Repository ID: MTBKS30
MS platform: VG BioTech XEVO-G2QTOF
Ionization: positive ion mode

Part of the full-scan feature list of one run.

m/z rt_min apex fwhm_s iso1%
171.146 5.38 1.3e2 17 -
549.213 5.42 2.1e2 12 -
467.252 5.42 1.7e2 16 -
99.080 5.42 1.3e2 19 -
499.233 5.43 1.7e2 7 -
586.240 5.46 4.5e2 9 -
1135.341 5.46 1.9e2 15 -
1072.423 5.46 1.7e2 9 -
209.150 5.49 3.5e2 9 -
500.198 5.49 3.0e2 8 -
1290.318 5.49 2.0e2 9 -
1072.363 5.49 1.6e2 11 -
528.141 5.49 1.4e2 10 -
634.308 5.54 2.6e2 9 -
1267.345 5.54 1.4e2 10 -
764.134 5.56 2.7e2 13 -
761.134 5.56 2.3e2 10 -
213.152 5.56 1.7e2 15 -
765.106 5.56 1.6e2 10 42
449.101 5.56 1.4e2 14 -
481.196 5.56 1.3e2 11 -
737.118 5.56 1.3e2 13 -
481.177 5.58 2.4e2 9 -
188.957 5.58 1.8e2 18 -
183.140 5.58 1.8e2 13 -
762.126 5.58 1.4e2 4 -
765.131 5.60 2.3e2 9 -
761.148 5.60 1.8e2 5 -
133.102 5.60 1.6e2 9 -
673.206 5.60 1.4e2 4 -
449.117 5.61 2.8e2 4 -
158.006 5.62 1.7e2 6 -
580.195 5.63 3.7e2 3 -
661.389 5.63 2.1e2 6 -
674.246 5.63 3.1e2 6 -
607.152 5.64 3.8e2 7 -
609.156 5.64 2.8e2 7 -
171.991 5.64 1.5e2 7 -
677.398 5.64 1.3e2 6 -
647.265 5.67 4.0e2 4 -
1289.161 5.67 2.8e2 3 126
169.976 5.67 2.6e2 9 -
684.199 5.67 1.7e2 6 -
483.192 5.67 1.3e2 4 -
186.959 5.68 2.2e2 5 -
130.964 5.68 2.0e2 7 -
581.207 5.68 2.0e2 5 -
153.129 5.68 1.6e2 8 -
609.170 5.69 2.5e2 4 -
449.115 5.69 2.3e2 7 -
1290.839 5.69 2.0e2 4 -
211.133 5.69 1.8e2 4 -
128.953 5.69 1.8e2 8 -
648.279 5.69 1.5e2 6 -
618.304 5.70 4.7e2 4 -
153.124 5.70 3.4e2 5 -
311.570 5.70 2.6e2 4 -
481.189 5.70 2.4e2 4 -
186.981 5.70 1.6e2 6 -
99.080 5.70 1.4e2 6 -
638.322 5.71 4.1e2 4 -
492.163 5.71 3.9e2 5 -
300.651 5.71 3.6e2 6 27
110.019 5.71 3.1e2 9 -
465.192 5.71 2.5e2 3 -
539.186 5.71 1.9e2 3 -
157.122 5.71 1.8e2 15 -
209.157 5.71 1.4e2 4 -
463.181 5.73 4.0e2 4 -
455.276 5.73 2.1e2 3 -
634.300 5.73 1.6e2 8 -
657.178 5.73 1.5e2 4 -
169.082 5.73 1.3e2 11 -
674.297 5.73 1.3e2 3 -
139.112 5.74 3.2e2 5 -
139.987 5.74 1.7e2 8 -
572.244 5.74 1.6e2 4 -
128.949 5.75 2.8e2 11 -
607.229 5.75 2.3e2 8 -
171.150 5.75 2.1e2 11 -
606.260 5.75 1.7e2 5 -
184.984 5.75 1.5e2 8 -
621.184 5.76 2.1e2 8 -
123.115 5.76 1.9e2 15 -
130.006 5.76 1.9e2 3 -
147.933 5.76 1.6e2 20 -
199.989 5.76 1.6e2 5 -
379.338 5.76 1.5e2 3 -
112.018 5.77 4.2e2 12 -
639.183 5.77 2.5e2 10 -
377.318 5.77 2.4e2 5 -
130.967 5.77 2.0e2 30 -
169.086 5.77 1.3e2 5 -
231.045 5.77 1.3e2 15 -
190.960 5.77 1.3e2 7 -
541.216 5.77 3.1e2 7 -
661.406 5.77 2.1e2 8 -
691.211 5.77 2.1e2 5 -
449.109 5.77 1.9e2 8 -
209.149 5.77 1.7e2 8 -
433.170 5.77 1.5e2 5 -
396.345 5.77 1.4e2 3 -
432.233 5.80 3.4e2 4 -
614.232 5.80 2.0e2 7 -
449.203 5.80 1.4e2 9 -
355.100 5.80 1.3e2 15 -
746.132 5.82 1.8e2 6 -
591.153 5.85 4.4e2 8 -
610.107 5.85 2.4e2 7 -
748.139 5.85 2.3e2 8 -
613.186 5.85 1.6e2 13 -
432.224 5.85 1.5e2 8 -
1235.332 5.87 2.2e2 6 -
1234.354 5.87 2.1e2 11 -
223.170 5.87 1.4e2 21 -
265.180 5.87 1.4e2 9 -
552.217 5.87 1.3e2 11 -
747.152 5.90 3.9e2 10 -
609.084 5.90 3.1e2 9 -
910.437 5.94 4.2e2 7 -
203.180 5.94 1.8e2 9 -
538.211 5.96 1.5e2 11 -
721.098 5.96 1.4e2 7 -
909.430 5.97 4.0e2 7 -
163.036 5.97 2.3e2 8 -
449.103 5.97 1.8e2 12 -
209.153 5.97 1.8e2 13 -
634.302 5.97 1.5e2 8 -
163.039 5.98 4.7e2 15 -
537.223 5.98 3.7e2 11 -
128.948 5.98 1.9e2 7 -
184.981 5.98 1.4e2 7 -
239.165 5.98 1.3e2 19 -
589.203 5.99 1.7e2 2 -
169.977 6.01 2.8e2 8 -
303.567 6.02 4.7e2 5 -
550.208 6.02 4.3e2 4 -
566.147 6.02 3.5e2 6 -
526.199 6.06 3.1e2 6 -
147.928 6.06 1.7e2 6 -
645.408 6.06 1.3e2 5 -
570.245 6.07 2.2e2 2 -
579.235 6.07 2.0e2 5 -
139.988 6.07 1.8e2 8 -
616.310 6.08 1.3e2 7 -
110.018 6.09 3.3e2 5 -
503.213 6.09 2.7e2 2 -
90.505 6.09 2.2e2 3 -
133.102 6.09 1.8e2 7 -
537.247 6.09 1.5e2 4 -
186.955 6.10 2.5e2 10 -
529.200 6.10 1.5e2 2 -
151.110 6.10 1.3e2 8 -
147.932 6.10 1.9e2 3 -
547.207 6.10 1.9e2 1 -
295.229 6.10 1.2e2 2 -
225.145 6.11 1.8e2 1 -
513.220 6.11 1.4e2 2 -
437.263 6.11 1.4e2 2 -
777.379 6.11 2.4e2 2 -
628.250 6.11 1.5e2 7 -
190.955 6.12 1.9e2 4 -
169.979 6.12 2.4e2 1 -
581.207 6.12 2.3e2 2 -
182.986 6.12 1.9e2 2 -
560.214 6.12 1.4e2 2 -
625.183 6.12 1.3e2 2 -
188.952 6.12 1.3e2 4 -
539.206 6.13 2.4e2 1 -
565.206 6.13 1.4e2 1 -
169.123 6.13 1.3e2 2 -
163.038 6.13 4.1e2 11 -
130.965 6.13 3.5e2 3 -
128.951 6.13 2.7e2 7 -
483.240 6.13 2.7e2 2 -
171.143 6.13 2.4e2 1 -
148.060 6.13 1.9e2 2 -
171.990 6.13 1.8e2 3 -
112.517 6.13 1.7e2 4 -
169.118 6.13 1.5e2 2 -
777.367 6.13 2.5e2 1 -
171.150 6.13 1.6e2 15 -
195.991 6.13 1.4e2 2 -
182.960 6.13 1.4e2 3 -
184.986 6.14 3.0e2 2 -
139.985 6.14 2.0e2 5 -
102.012 6.14 1.7e2 4 -
503.206 6.14 1.5e2 1 -
111.520 6.14 2.1e2 10 -
188.956 6.14 2.1e2 3 -
510.183 6.14 2.1e2 1 -
213.146 6.14 1.3e2 3 -
483.202 6.14 2.5e2 2 -
149.933 6.14 2.3e2 2 -
527.184 6.14 1.6e2 4 -
199.987 6.14 1.5e2 11 -
113.017 6.14 1.4e2 2 -
609.176 6.15 4.0e2 2 -
153.124 6.15 2.3e2 3 -
303.181 6.16 1.6e2 1 -
